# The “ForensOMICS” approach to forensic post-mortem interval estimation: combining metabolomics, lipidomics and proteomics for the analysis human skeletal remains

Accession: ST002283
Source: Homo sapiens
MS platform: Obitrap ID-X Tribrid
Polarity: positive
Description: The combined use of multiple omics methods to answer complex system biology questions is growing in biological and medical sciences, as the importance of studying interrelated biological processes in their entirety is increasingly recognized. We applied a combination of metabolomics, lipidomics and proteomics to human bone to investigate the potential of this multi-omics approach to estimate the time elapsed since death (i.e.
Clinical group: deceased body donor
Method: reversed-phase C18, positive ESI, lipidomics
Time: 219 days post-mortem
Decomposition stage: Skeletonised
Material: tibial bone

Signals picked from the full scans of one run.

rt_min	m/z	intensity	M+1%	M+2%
2.09	857.5225	3.0e5	-	-
2.09	746.5279	2.5e5	-	-
2.09	1148.2159	2.4e5	95	-
2.09	529.3836	2.1e5	-	-
2.09	1199.7562	1.9e5	-	-
2.10	491.2940	8.7e5	36	-
2.10	536.3515	6.4e5	34	-
2.10	572.4346	5.4e5	-	-
2.10	810.5590	4.5e5	60	-
2.10	1190.2401	4.5e5	124	-
2.10	607.4595	3.1e5	-	-
2.10	496.3077	2.1e5	-	-
2.11	766.5341	5.1e5	41	-
2.11	1199.2542	2.8e5	-	-
2.11	815.5359	2.7e5	-	-
2.13	528.4096	3.0e5	-	-
2.13	485.3577	2.3e5	-	-
2.13	507.3700	2.2e5	-	-
2.13	636.4807	2.2e5	-	-
2.14	492.3659	3.6e5	-	-
2.15	616.9611	3.4e5	-	-
2.15	448.3398	3.2e5	-	-
2.15	436.4011	3.0e5	-	-
2.15	694.5224	2.9e5	47	-
2.15	1198.7528	2.7e5	-	-
2.15	440.3598	2.3e5	-	-
2.15	779.0501	1.8e5	-	-
2.16	557.4466	7.7e5	-	-
2.16	678.4807	7.5e5	37	-
2.16	722.5070	6.2e5	44	-
2.16	498.4019	5.8e5	32	-
2.16	399.2183	5.7e5	-	-
2.16	814.5330	5.1e5	-	-
2.16	488.3604	3.7e5	-	-
2.16	902.5220	3.3e5	52	-
2.16	738.5756	3.2e5	52	-
2.16	514.3780	3.0e5	44	-
2.16	484.3850	2.6e5	-	-
2.16	371.3287	2.5e5	-	-
2.16	908.6533	2.5e5	-	-
2.16	966.6966	2.0e5	-	-
2.17	520.3569	6.3e5	-	-
2.17	695.5329	5.7e5	55	-
2.17	690.9985	3.0e5	-	-
2.17	665.5011	2.7e5	-	-
2.17	524.4537	2.7e5	-	-
2.17	441.3313	2.3e5	-	-
2.17	1154.7221	2.3e5	-	-
2.17	452.2806	2.0e5	-	-
2.17	568.4798	1.9e5	-	-
2.17	427.3798	1.9e5	-	-
2.18	862.5288	1.8e5	-	-
2.19	688.4228	9.1e5	-	-
2.19	634.4545	9.1e5	33	-
2.19	740.5916	8.4e5	39	-
2.19	492.3260	2.9e5	-	-
2.19	444.3340	2.5e5	-	-
2.19	472.3650	2.1e5	-	-
2.19	586.4531	1.9e5	-	-
2.20	475.2992	2.5e5	-	-
2.20	360.2312	2.5e5	-	-
2.21	620.4397	3.7e5	-	-
2.21	1155.2245	2.2e5	-	-
2.21	675.4777	2.0e5	-	-
2.21	642.5163	1.8e5	-	-
2.22	834.6168	8.7e5	35	-
2.22	590.4279	6.9e5	35	-
2.22	878.6429	5.9e5	39	-
2.22	820.6006	5.3e5	26	-
2.22	619.4404	5.0e5	-	-
2.22	403.2344	5.0e5	-	-
2.22	644.3964	4.6e5	52	-
2.22	828.5485	3.8e5	56	-
2.22	1008.7428	3.2e5	-	-
2.22	864.6271	3.2e5	-	-
2.22	425.2163	2.7e5	-	-
2.22	492.8672	2.5e5	-	-
2.22	470.8539	2.3e5	-	-
2.22	453.3999	2.2e5	-	-
2.22	1185.8509	2.1e5	-	-
2.22	425.3095	2.0e5	-	-
2.22	723.5439	2.0e5	58	-
2.22	542.4267	1.9e5	-	-
2.23	732.5485	8.6e5	-	-
2.23	776.5745	6.9e5	29	-
2.23	546.4019	5.2e5	26	-
2.23	791.5950	4.0e5	-	-
2.23	709.5490	2.3e5	69	-
2.23	352.2528	2.2e5	-	-
2.23	641.4457	2.2e5	-	-
2.24	913.5622	7.4e5	-	-
2.24	491.2940	4.5e5	32	-
2.24	1121.2063	3.7e5	111	-
2.24	754.6069	3.1e5	59	-
2.24	536.3517	2.3e5	-	-
2.24	600.3703	2.0e5	-	-
2.24	653.4650	1.8e5	-	-
2.26	846.4986	4.2e5	-	-
2.26	671.1303	2.0e5	110	-
2.27	914.5650	3.9e5	-	-
2.27	656.7895	2.7e5	-	-
2.29	641.7794	4.1e5	98	-
2.29	502.3755	2.8e5	-	-
2.29	444.3490	2.2e5	-	-
2.29	639.4343	2.0e5	-	-
2.30	747.5687	5.7e5	35	-
2.30	627.1039	4.6e5	84	-
2.30	472.3803	4.6e5	41	-
2.30	656.4557	3.6e5	-	-
2.30	975.6650	2.1e5	77	-
2.30	921.6930	1.9e5	-	-
2.30	506.3935	1.9e5	-	-
2.32	601.4727	7.3e5	23	-
2.32	888.1130	6.9e5	-	-
2.32	612.4283	6.5e5	35	-
2.32	909.6247	5.8e5	93	-
2.32	613.0970	4.7e5	-	-
2.32	931.6377	3.9e5	116	-
2.32	636.4481	3.2e5	-	-
2.32	953.6505	2.7e5	100	-
2.32	587.4250	2.6e5	59	-
2.32	735.5252	2.6e5	-	-
2.32	529.4162	2.5e5	-	-
2.32	793.5662	2.4e5	-	-
2.32	804.5691	2.2e5	-	-
2.32	365.3181	2.0e5	-	-
2.32	458.3496	1.8e5	-	-
2.32	474.3235	1.8e5	-	-
2.33	502.3183	8.4e5	-	-
2.33	770.5519	8.2e5	-	-
2.33	627.7720	3.3e5	-	-
2.33	620.2092	2.1e5	-	-
2.33	504.3689	2.0e5	-	-
2.34	888.6146	3.6e5	-	-
2.36	392.3336	4.7e5	41	-
2.36	486.2950	4.2e5	-	-
2.36	371.1029	3.3e5	-	-
2.36	503.3213	3.0e5	-	-
2.36	616.4911	2.8e5	-	-
2.36	573.3913	2.1e5	-	-
2.37	846.6527	9.1e5	50	-
2.37	583.0773	9.0e5	68	-
2.37	597.7528	9.0e5	61	-
2.37	754.4756	8.5e5	41	-
2.37	865.5982	8.5e5	94	-
2.37	612.7625	7.6e5	-	-
2.37	463.1325	6.6e5	48	-
2.37	887.6114	5.0e5	-	-
2.37	445.1216	5.0e5	-	-
2.37	534.0540	4.0e5	-	-
2.37	507.2733	3.8e5	-	-
2.37	642.4472	3.4e5	-	-
2.37	518.4206	2.7e5	-	-
2.37	353.3175	2.5e5	-	-
2.37	423.3892	2.2e5	-	-
2.37	658.2063	2.2e5	-	-
2.37	379.3340	2.1e5	-	-
2.37	461.3653	2.0e5	-	-
2.38	553.7264	9.3e5	93	-
2.38	769.3719	2.5e5	-	-
2.38	822.5752	7.3e5	-	-
2.38	496.3418	7.1e5	34	-
2.38	682.3654	1.9e5	-	-
2.40	674.4643	5.1e5	37	-
2.40	517.4166	4.0e5	-	-
2.40	823.0767	3.0e5	-	-
2.42	539.0510	1.0e6	78	-
2.42	524.7102	6.0e5	60	-
2.42	554.3945	5.2e5	-	-
2.42	702.4987	5.0e5	-	-
2.42	779.0504	4.9e5	-	-
2.43	550.4204	3.4e5	-	-
2.44	483.4322	2.3e5	-	-
2.44	443.3383	2.0e5	-	-
2.44	399.3601	1.9e5	-	-
2.45	411.3386	6.9e5	27	-
2.45	962.7368	6.7e5	56	-
2.45	619.4401	6.6e5	-	-
2.45	522.3570	6.0e5	30	-
2.45	716.5172	5.9e5	-	-
2.45	575.4141	5.7e5	-	-
2.45	924.1415	5.7e5	-	-
2.45	760.5428	5.4e5	-	-
2.45	531.3882	5.3e5	-	-
2.45	832.6371	5.2e5	-	-
2.45	1037.7771	4.9e5	-	-
2.45	585.4780	4.0e5	-	-
2.45	922.6690	3.9e5	-	-
2.45	487.3621	3.8e5	-	-
2.45	1184.8462	3.8e5	-	-
2.45	801.0641	3.8e5	-	-
2.45	473.3463	3.7e5	-	-
2.45	1020.7793	3.5e5	-	-
2.45	605.4250	3.3e5	-	-
2.45	561.3988	3.3e5	-	-
2.45	902.6304	3.3e5	-	-
2.45	1009.7445	3.2e5	-	-
2.45	543.4323	3.1e5	-	-
2.45	490.3882	2.9e5	-	-
2.45	877.6670	2.8e5	-	-
